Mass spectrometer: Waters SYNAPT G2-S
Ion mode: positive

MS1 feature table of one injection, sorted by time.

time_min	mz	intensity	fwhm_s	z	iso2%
12.68	194.129	5.2e2	61	-	-
12.68	262.180	4.0e2	202	-	-
12.68	329.231	3.6e2	45	-	-
12.68	444.244	3.2e2	68	-	-
12.68	380.897	2.8e2	25	-	-
12.68	318.125	2.7e2	23	-	-
12.68	309.206	2.3e2	43	-	-
12.76	120.081	4.6e2	81	-	-
12.76	280.096	4.4e2	41	-	-
12.76	398.240	4.2e2	73	-	-
12.76	189.051	3.8e2	164	-	-
12.76	808.736	3.5e2	36	-	-
12.76	350.252	3.4e2	84	-	-
12.76	308.206	3.3e2	32	-	-
12.76	336.131	2.8e2	25	-	-
12.82	708.508	1.3e3	16	-	-
12.82	354.284	7.7e2	160	-	-
12.82	187.094	7.6e2	109	-	-
12.82	152.119	7.2e2	152	-	-
12.82	787.577	4.8e2	81	-	-
12.82	127.087	3.3e2	79	-	-
12.82	844.774	2.9e2	20	-	-
12.82	136.076	2.7e2	36	-	-
12.82	338.340	2.1e2	36	-	-
12.87	315.177	1.2e3	237	-	-
12.87	218.108	8.3e2	48	-	-
12.87	350.265	6.1e2	40	-	-
12.87	287.144	3.8e2	97	-	-
12.87	214.111	2.9e2	51	-	-
12.87	124.076	2.6e2	23	-	-
12.95	331.209	9.0e2	221	-	-
12.95	139.915	6.8e2	35	-	-
12.95	362.149	3.6e2	41	-	-
12.95	167.079	3.6e2	104	-	-
12.95	302.078	3.6e2	245	-	-
12.95	172.113	2.6e2	44	-	-
12.95	176.082	2.4e2	32	-	-
13.01	279.093	1.7e3	172	-	-
13.01	137.108	1.2e3	172	-	-
13.01	150.103	8.1e2	229	-	-
13.01	112.896	7.4e2	144	-	-
13.01	185.115	7.1e2	249	-	-
13.01	289.154	6.1e2	176	-	-
13.01	287.148	4.4e2	20	-	-
13.01	229.068	4.3e2	80	-	-
13.01	153.103	3.9e2	63	-	-
13.01	190.134	3.6e2	172	-	-
13.01	259.095	3.6e2	32	-	-
13.01	239.088	3.5e2	52	-	-
13.01	114.092	3.1e2	16	-	-
13.01	133.076	3.0e2	20	-	-
13.01	155.154	2.9e2	160	-	-
13.09	384.845	6.8e2	132	-	-
13.09	385.292	4.9e2	24	-	-
13.09	161.107	3.2e2	121	-	-
13.09	255.059	2.2e2	20	-	-
13.15	250.868	7.3e2	28	-	-
13.15	342.861	5.8e2	28	-	-
13.15	216.124	5.6e2	25	-	-
13.15	686.205	5.1e2	20	-	-
13.15	134.071	3.9e2	181	-	-
13.15	130.160	3.5e2	202	-	-
13.15	289.068	3.3e2	25	-	-
13.15	353.208	2.6e2	36	-	-
13.15	665.298	2.1e2	60	-	-
13.23	483.179	2.0e3	12	-	-
13.23	232.897	1.9e3	48	-	-
13.23	530.847	1.9e3	15	-	-
13.23	666.820	1.9e3	15	-	-
13.23	310.912	1.8e3	15	-	-
13.23	368.871	1.6e3	24	-	-
13.23	818.768	1.4e3	15	-	-
13.23	146.980	1.4e3	20	-	-
13.23	248.870	1.4e3	72	-	-
13.23	436.857	1.4e3	20	-	-
13.23	274.873	1.4e3	15	-	-
13.23	478.834	1.3e3	15	-	-
13.23	201.073	1.3e3	245	-	-
13.23	216.923	1.3e3	68	-	-
13.23	190.912	1.2e3	15	-	-
13.23	776.791	1.2e3	15	-	-
13.23	326.886	1.1e3	20	-	-
13.23	572.832	9.6e2	15	-	-
13.23	260.898	8.9e2	37	-	-
13.23	835.757	7.9e2	24	-	-
13.23	234.894	7.6e2	72	-	-
13.23	124.923	7.3e2	20	-	-
13.23	682.799	7.3e2	15	-	-
13.23	452.832	7.3e2	20	-	-
13.23	836.747	6.8e2	20	-	-
13.23	290.074	6.4e2	60	-	-
13.23	438.854	6.3e2	15	-	-
13.23	667.832	6.1e2	20	-	-
13.23	808.740	6.0e2	15	-	-
13.23	229.105	5.6e2	104	-	-
13.23	386.842	5.2e2	28	-	-
13.23	333.151	5.2e2	63	-	-
13.23	751.790	5.0e2	32	-	-
13.23	803.648	4.9e2	28	-	-
13.23	218.919	4.9e2	40	-	-
13.23	193.132	4.7e2	88	-	-
13.23	845.691	4.5e2	116	-	-
13.23	705.522	4.5e2	32	-	-
13.23	574.830	4.3e2	20	-	-
13.23	817.667	4.1e2	116	-	-
13.23	435.166	3.6e2	100	-	-
13.23	292.072	3.0e2	36	-	-
13.29	838.838	2.3e3	12	-	-
13.29	105.954	2.3e3	88	-	-
13.29	158.097	1.5e3	128	-	-
13.29	420.884	1.4e3	15	-	-
13.29	463.876	1.1e3	20	-	-
13.29	724.778	1.1e3	15	-	-
13.29	692.831	1.0e3	15	-	-
13.29	656.793	1.0e3	15	-	-
13.29	447.900	9.8e2	20	-	-
13.29	504.845	9.6e2	15	-	-
13.29	163.098	9.3e2	15	-	-
13.29	792.764	8.9e2	15	-	-
13.29	178.123	7.8e2	37	-	-
13.29	546.823	7.6e2	20	-	-
13.29	614.812	7.5e2	15	-	-
13.29	794.762	6.4e2	15	-	-
13.29	107.967	6.0e2	32	-	-
13.29	448.886	6.0e2	20	-	-
13.29	396.871	5.9e2	15	-	-
13.29	599.848	5.6e2	20	-	-
13.29	268.850	5.4e2	32	-	-
13.29	164.144	5.2e2	100	-	-
13.29	479.849	5.1e2	35	-	-
13.29	683.811	4.5e2	28	-	-
13.29	289.177	4.4e2	33	-	-
13.29	831.668	4.0e2	15	-	-
13.35	100.112	2.3e3	17	-	-
13.35	144.081	1.7e3	12	-	-
13.35	166.098	1.5e3	32	-	-
13.35	125.071	1.1e3	17	-	-
13.43	143.960	1.8e3	13	-	-
13.48	156.890	2.3e3	12	-	-
13.48	122.964	1.7e3	12	-	-
13.48	197.917	1.7e3	12	-	-
13.48	133.064	1.1e3	20	-	-
13.48	123.955	3.5e2	20	-	-
13.48	258.864	3.4e2	31	-	-
13.48	221.897	2.3e2	47	-	-
13.56	213.888	1.0e3	20	-	-
13.56	134.943	6.1e2	20	-	-
13.62	115.980	7.4e2	31	-	-
13.62	138.963	6.0e2	39	-	-
13.62	244.918	3.2e2	24	-	-
13.62	273.855	2.4e2	28	-	-
13.62	176.934	2.4e2	44	-	-
13.70	111.969	1.1e3	47	-	-
13.70	160.964	6.9e2	32	-	-
13.70	139.963	4.3e2	32	-	-
13.70	219.936	2.6e2	44	-	-
13.70	125.955	2.6e2	23	-	-
13.70	217.106	2.5e2	36	-	-
13.70	260.885	2.2e2	23	-	-
13.70	251.869	1.8e2	41	-	-
13.75	135.993	9.8e2	55	-	-
13.75	192.922	9.2e2	60	-	-
13.75	258.886	7.0e2	36	-	-
13.75	102.013	5.4e2	39	-	-
13.75	196.410	3.6e2	47	-	-
13.75	162.938	3.5e2	44	-	-
13.75	297.839	3.2e2	28	-	-
13.75	246.859	3.2e2	51	-	-
13.75	214.384	2.9e2	36	-	-
13.75	129.983	2.8e2	67	-	-
13.75	282.223	2.7e2	35	-	-
13.75	171.941	2.5e2	28	-	-
13.75	336.862	2.4e2	47	-	-
13.81	131.951	2.1e3	39	-	-
13.81	262.857	1.7e3	52	-	-
13.81	219.898	8.1e2	44	-	-
13.81	348.889	6.7e2	39	-	-
13.81	127.972	6.2e2	20	-	-
13.81	169.933	5.2e2	78	-	-
13.81	189.946	4.1e2	47	-	-
13.81	100.933	3.6e2	47	-	-
13.81	210.408	3.2e2	35	-	-
13.81	155.958	2.6e2	24	-	-
13.81	293.855	2.5e2	39	-	-
13.81	146.952	2.4e2	36	-	-
13.81	171.421	2.4e2	24	-	-
13.81	129.956	2.1e2	23	-	-
13.81	173.961	1.7e2	23	-	-
13.81	127.982	1.4e2	39	-	-
13.89	172.977	1.9e3	39	-	-
13.89	275.888	1.6e3	31	-	-
13.89	201.888	1.4e3	43	-	-
13.89	124.957	1.1e3	32	-	-
13.89	411.755	1.0e3	47	-	-
13.89	270.908	1.0e3	47	-	-
13.89	172.862	7.4e2	28	-	-
13.89	217.859	5.7e2	59	-	-
13.89	145.930	4.5e2	28	-	-
13.89	185.893	4.2e2	24	-	-
13.89	269.875	4.0e2	16	-	-
